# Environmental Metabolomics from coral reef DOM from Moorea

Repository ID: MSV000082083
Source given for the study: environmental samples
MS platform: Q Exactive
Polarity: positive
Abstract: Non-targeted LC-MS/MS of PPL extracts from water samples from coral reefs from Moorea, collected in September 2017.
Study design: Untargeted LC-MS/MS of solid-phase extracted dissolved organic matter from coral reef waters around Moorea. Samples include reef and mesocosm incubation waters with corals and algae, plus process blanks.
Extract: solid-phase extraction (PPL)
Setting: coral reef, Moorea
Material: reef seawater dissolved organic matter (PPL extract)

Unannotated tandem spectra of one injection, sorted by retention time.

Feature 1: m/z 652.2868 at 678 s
77.0057; I=5
91.0575; I=25
95.0160; I=17
145.0683; I=35
147.0477; I=18
193.0710; I=5
195.0520; I=6
285.0106; I=37
299.0618; I=15
302.3612; I=4
321.1733; I=7
332.8573; I=5
355.0705; I=100
373.0836; I=8

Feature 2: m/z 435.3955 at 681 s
89.0599; I=2
95.0857; I=2
109.1015; I=9
137.0965; I=4
154.1230; I=100
171.1496; I=56

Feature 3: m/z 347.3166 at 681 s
83.0860; I=2
85.1014; I=17
89.0599; I=100
97.1013; I=3
107.0704; I=5
133.0862; I=17
151.0969; I=26

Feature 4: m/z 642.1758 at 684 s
91.0575; I=22
107.0526; I=8
114.0738; I=2
149.0456; I=12
163.0609; I=53
167.0558; I=25
181.0715; I=100
223.0646; I=4
231.9352; I=2
237.0797; I=40
239.0968; I=9
255.2313; I=3
257.0227; I=2
258.1479; I=2
285.0104; I=9
297.0478; I=3
299.0621; I=12
344.9773; I=4
355.0698; I=4
359.0281; I=3
366.0070; I=2
371.0655; I=29
400.9892; I=4
415.0371; I=2
418.9957; I=35
447.3505; I=3
489.0553; I=5
593.1207; I=27
611.1253; I=3

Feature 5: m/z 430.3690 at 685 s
81.0702; I=14
90.9767; I=6
91.0545; I=5
93.0701; I=100
95.0855; I=9
98.0966; I=9
105.0698; I=10
107.0856; I=8
109.1012; I=10
110.0967; I=17
121.1012; I=3
123.1168; I=6
133.1014; I=81
135.1172; I=6
150.1278; I=14
151.1121; I=62
158.9644; I=5
168.1388; I=47
226.9515; I=2
245.2274; I=3
263.2371; I=7
280.2654; I=3
311.2947; I=3

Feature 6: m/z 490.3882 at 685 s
194.1158; I=4
199.1697; I=13
255.2328; I=5
458.3615; I=63
490.3864; I=100

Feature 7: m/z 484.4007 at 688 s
81.0701; I=11
83.0859; I=5
93.0702; I=4
95.0856; I=17
97.0650; I=3
97.1015; I=5
101.0713; I=3
107.0857; I=3
109.1014; I=67
113.0818; I=2
119.0857; I=9
121.1016; I=4
123.1171; I=5
133.1018; I=4
137.0963; I=5
137.1344; I=2
155.1074; I=37
172.1337; I=100
173.1177; I=85
175.1481; I=5
193.1583; I=4
197.1914; I=3
228.1965; I=10
245.2269; I=4
252.0609; I=2
281.2497; I=3
299.2600; I=3
326.7932; I=3
468.9738; I=3

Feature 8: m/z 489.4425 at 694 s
81.0700; I=3
95.0858; I=2
109.1017; I=2
210.1857; I=100
227.2125; I=18
472.4158; I=4
489.4386; I=13

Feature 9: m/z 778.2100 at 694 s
91.0576; I=63
114.0736; I=3
117.0912; I=3
149.0452; I=9
167.0562; I=25
221.0839; I=2
223.0642; I=59
223.0848; I=3
225.0433; I=56
227.0231; I=8
237.0800; I=3
239.0961; I=6
266.9990; I=2
268.9785; I=9
281.0514; I=10
283.0300; I=3
285.0099; I=51
297.0825; I=7
299.0618; I=100
301.0605; I=3
303.0208; I=5
341.0176; I=3
344.9769; I=9
355.0708; I=98
357.0683; I=3
359.0293; I=44
361.0268; I=3
371.1022; I=15
373.0806; I=6
418.9952; I=8
419.9969; I=2
420.9927; I=8
429.0898; I=25
447.3471; I=6
462.9507; I=2
536.9705; I=3

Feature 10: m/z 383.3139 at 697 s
93.1006; I=1
95.0860; I=1
95.0925; I=1
209.7888; I=1
258.3048; I=1
327.1427; I=2
383.3130; I=100

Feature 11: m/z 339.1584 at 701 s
81.0704; I=3
95.0857; I=8
97.1012; I=2
109.1013; I=4
121.1017; I=3
142.9388; I=91
298.3469; I=66
317.0107; I=2
339.1578; I=100

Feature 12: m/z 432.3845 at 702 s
79.0546; I=2
81.0702; I=11
83.0858; I=5
91.0544; I=8
93.0701; I=100
95.0855; I=5
97.1013; I=5
98.0966; I=15
105.0701; I=7
107.0857; I=10
109.1014; I=7
110.0966; I=18
111.1172; I=2
121.1013; I=3
125.0962; I=3
133.1014; I=80
135.1171; I=3
149.1331; I=2
150.1281; I=15
151.1120; I=59
168.1386; I=41
247.2430; I=4
265.2524; I=4
282.2793; I=15

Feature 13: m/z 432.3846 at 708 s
81.0702; I=9
83.0858; I=4
91.0543; I=9
93.0701; I=100
95.0857; I=6
97.1014; I=5
98.0966; I=8
105.0702; I=7
107.0857; I=9
109.1016; I=6
110.0966; I=19
111.1168; I=2
121.1018; I=3
125.0965; I=4
133.1014; I=82
135.1168; I=3
149.1332; I=3
150.1281; I=13
151.1121; I=63
168.1386; I=45
247.2422; I=4
265.2528; I=4
282.2793; I=15

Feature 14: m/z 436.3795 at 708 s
81.0702; I=2
95.0857; I=21
97.1014; I=10
112.1123; I=3
122.0969; I=2
123.0805; I=5
140.1072; I=50
172.1335; I=100

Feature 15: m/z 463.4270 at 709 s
95.0856; I=5
109.1014; I=13
137.0962; I=3
154.1230; I=100
171.1495; I=73
182.1538; I=5
446.4002; I=3

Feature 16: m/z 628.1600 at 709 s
91.0576; I=93
101.0599; I=8
107.0525; I=3
114.0734; I=7
149.0450; I=39
167.0558; I=87
181.0714; I=3
223.0642; I=36
225.0433; I=52
227.0229; I=15
237.0799; I=8
239.0595; I=8
239.0948; I=11
241.0381; I=9
259.0491; I=6
268.9789; I=3
281.0515; I=12
283.0288; I=11
285.0101; I=30
297.0459; I=17
297.0802; I=4
299.0620; I=100
341.0161; I=3
342.9969; I=3
344.9790; I=2
355.0711; I=51
359.0295; I=62
371.0653; I=65
373.0816; I=6
400.9884; I=2
418.9955; I=32
445.0835; I=7
447.3470; I=7
475.0037; I=59
493.0151; I=20
563.0764; I=25

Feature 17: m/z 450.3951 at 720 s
95.0856; I=3
109.1014; I=11
119.0858; I=3
137.0964; I=4
154.1229; I=67
186.1492; I=100
418.3683; I=3

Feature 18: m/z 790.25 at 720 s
75.0263; I=2
91.0575; I=76
114.0736; I=6
149.0447; I=14
167.0559; I=36
181.0714; I=3
223.0649; I=18
225.0437; I=24
227.0232; I=3
227.2012; I=7
237.0797; I=100
239.0959; I=9
268.9779; I=11
281.0514; I=10
283.0308; I=9
285.0098; I=66
297.0817; I=3
299.0616; I=99
303.0197; I=4
311.0989; I=7
341.0207; I=4
342.9985; I=4
344.9768; I=9
355.0705; I=93
359.0292; I=68
371.1024; I=21
373.0802; I=8
415.0369; I=7
429.0890; I=20
445.1206; I=3
447.3499; I=3
503.1102; I=3

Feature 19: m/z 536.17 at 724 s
91.0575; I=10
149.0451; I=13
167.0557; I=28
221.0846; I=3
223.0640; I=4
225.0433; I=5
239.0952; I=8
281.0509; I=11
283.0305; I=6
299.0617; I=100
344.9771; I=15
359.0291; I=9
415.0372; I=14
503.1082; I=4

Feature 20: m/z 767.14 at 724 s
91.0574; I=29
93.0546; I=6
101.0157; I=5
211.8056; I=5
300.0638; I=7
358.0680; I=5
360.1517; I=5
374.8781; I=5
389.0210; I=4
395.1860; I=17
510.3439; I=5
582.4856; I=5
767.1349; I=100

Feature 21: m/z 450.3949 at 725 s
81.0703; I=2
95.0858; I=2
109.1014; I=14
137.0967; I=5
154.1229; I=72
186.1491; I=100
418.3694; I=4

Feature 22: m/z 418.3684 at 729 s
81.0702; I=6
83.0857; I=4
85.0651; I=3
91.0543; I=11
93.0700; I=39
95.0856; I=17
97.1014; I=3
109.1012; I=11
110.0964; I=4
111.0804; I=5
119.0856; I=29
136.1121; I=28
137.0962; I=18
154.1228; I=100
282.2790; I=7

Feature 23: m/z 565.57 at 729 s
281.2951; I=27
282.2791; I=100
299.3056; I=22
309.3266; I=29
310.3104; I=100
327.3375; I=22
565.5643; I=17

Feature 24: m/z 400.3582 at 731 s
91.0543; I=14
93.0700; I=9
119.0857; I=100
136.1123; I=33
282.2814; I=2

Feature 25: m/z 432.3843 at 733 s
81.0702; I=6
90.9768; I=4
91.0543; I=18
93.0700; I=35
95.0858; I=6
107.0863; I=4
108.0807; I=2
109.1013; I=3
110.0965; I=6
119.0857; I=77
121.1015; I=3
125.0964; I=3
133.1017; I=4
136.1123; I=100
138.1281; I=6
151.1120; I=33
158.9645; I=3
168.1386; I=50
227.9554; I=2
282.2809; I=2
308.2950; I=2
400.3583; I=8

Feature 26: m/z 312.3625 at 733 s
90.9767; I=3
107.9672; I=3
158.9645; I=1
271.3195; I=2
312.3627; I=100

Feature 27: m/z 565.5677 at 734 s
281.2952; I=29
282.2792; I=93
299.3056; I=19
309.3263; I=29
310.3104; I=100
327.3371; I=18
565.5643; I=13

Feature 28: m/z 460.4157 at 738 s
81.0701; I=7
83.0857; I=4
91.0547; I=7
93.0700; I=100
95.0855; I=5
97.1012; I=3
98.0967; I=7
105.0701; I=6
107.0858; I=4
109.1013; I=5
110.0966; I=17
133.1013; I=79
150.1277; I=12
151.1120; I=57
168.1386; I=29
275.2734; I=3
293.2844; I=3
310.3113; I=12

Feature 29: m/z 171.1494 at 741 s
83.0857; I=10
89.0711; I=77
171.1493; I=100

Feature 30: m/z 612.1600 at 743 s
91.0575; I=19
167.0557; I=4
223.0640; I=26
225.0434; I=27
227.0224; I=6
239.0954; I=4
268.9772; I=3
281.0507; I=11
283.0300; I=6
285.0098; I=20
286.0110; I=2
287.0079; I=4
297.0830; I=10
299.0617; I=100
301.0599; I=3
355.0705; I=52
356.0735; I=3
357.0685; I=8
371.1008; I=3
373.0807; I=5
447.3464; I=2

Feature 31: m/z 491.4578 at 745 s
81.0701; I=3
95.0856; I=4
109.1016; I=3
154.1228; I=29
171.1495; I=19
210.1856; I=100
227.2119; I=9
474.4305; I=3

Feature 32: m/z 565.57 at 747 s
281.2953; I=28
282.2793; I=98
299.3056; I=18
309.3263; I=28
310.3105; I=100
327.3373; I=19

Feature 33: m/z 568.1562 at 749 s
91.0575; I=18
107.0522; I=2
149.0452; I=8
163.0607; I=23
167.0558; I=20
181.0714; I=51
226.9517; I=4
227.9553; I=4
237.0797; I=8
283.0306; I=4
297.0460; I=23
299.0614; I=21
344.9772; I=39
359.0280; I=6
415.0373; I=41
431.0324; I=6
433.0475; I=2
519.1031; I=100

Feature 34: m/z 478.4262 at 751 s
81.0702; I=4
95.0856; I=3
182.1543; I=81
214.1804; I=100
446.4000; I=8

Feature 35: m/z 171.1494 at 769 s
83.0857; I=11
89.0711; I=66
171.1494; I=100

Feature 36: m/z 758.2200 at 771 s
91.0575; I=33
114.0735; I=2
149.0451; I=15
167.0557; I=36
221.0847; I=7
225.0433; I=20
227.0228; I=3
239.0953; I=25
281.0508; I=10
283.0305; I=5
285.0097; I=11
299.0617; I=100
324.9869; I=2
341.0177; I=3
342.9975; I=4
344.9770; I=16
355.0705; I=12
359.0290; I=37
415.0371; I=13
429.0892; I=11
447.3474; I=2
503.1080; I=6

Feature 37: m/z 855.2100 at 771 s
91.0575; I=31
93.0543; I=5
225.0423; I=4
237.0800; I=5
285.0101; I=9
287.0078; I=7
299.0609; I=8
300.0626; I=5
301.0582; I=6
355.0717; I=5
356.0692; I=5
357.0688; I=8
358.0682; I=17
360.0292; I=5
361.0270; I=5
362.0298; I=5
855.2087; I=100

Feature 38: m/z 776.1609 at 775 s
91.0575; I=40
107.0523; I=11
126.0644; I=2
149.0452; I=10
163.0604; I=5
167.0555; I=30
180.0661; I=2
181.0715; I=26
223.0641; I=9
225.0435; I=12
237.0797; I=47
238.0796; I=5
239.0756; I=5
239.0968; I=4
285.0093; I=14
299.0615; I=27
300.0594; I=4
324.9886; I=3
341.0172; I=3
342.9984; I=9
344.9773; I=3
355.0692; I=20
357.0139; I=14
359.0289; I=58
371.0651; I=26
415.0362; I=4
418.9932; I=11
429.0892; I=4
445.0840; I=100
461.5661; I=3
505.0493; I=3
519.1000; I=4
534.9663; I=4
727.1038; I=9

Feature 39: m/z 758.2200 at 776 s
91.0574; I=29
149.0450; I=18
167.0556; I=37
221.0846; I=8
225.0432; I=21
227.0225; I=4
239.0951; I=25
281.0508; I=11
283.0304; I=6
285.0096; I=12
299.0616; I=100
324.9864; I=3
341.0177; I=3
342.9975; I=4
344.9768; I=17
355.0703; I=13
359.0289; I=39
415.0370; I=12
429.0890; I=10
503.1078; I=5

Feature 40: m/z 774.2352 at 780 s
81.0701; I=5
88.9181; I=5
91.0576; I=11
97.0363; I=4
126.1181; I=5
141.9830; I=5
167.0554; I=11
210.1858; I=100
211.1888; I=52
212.1925; I=8
227.2127; I=19
228.2141; I=10
237.0798; I=52
299.0618; I=25
474.0193; I=6
492.4605; I=8
552.2256; I=5
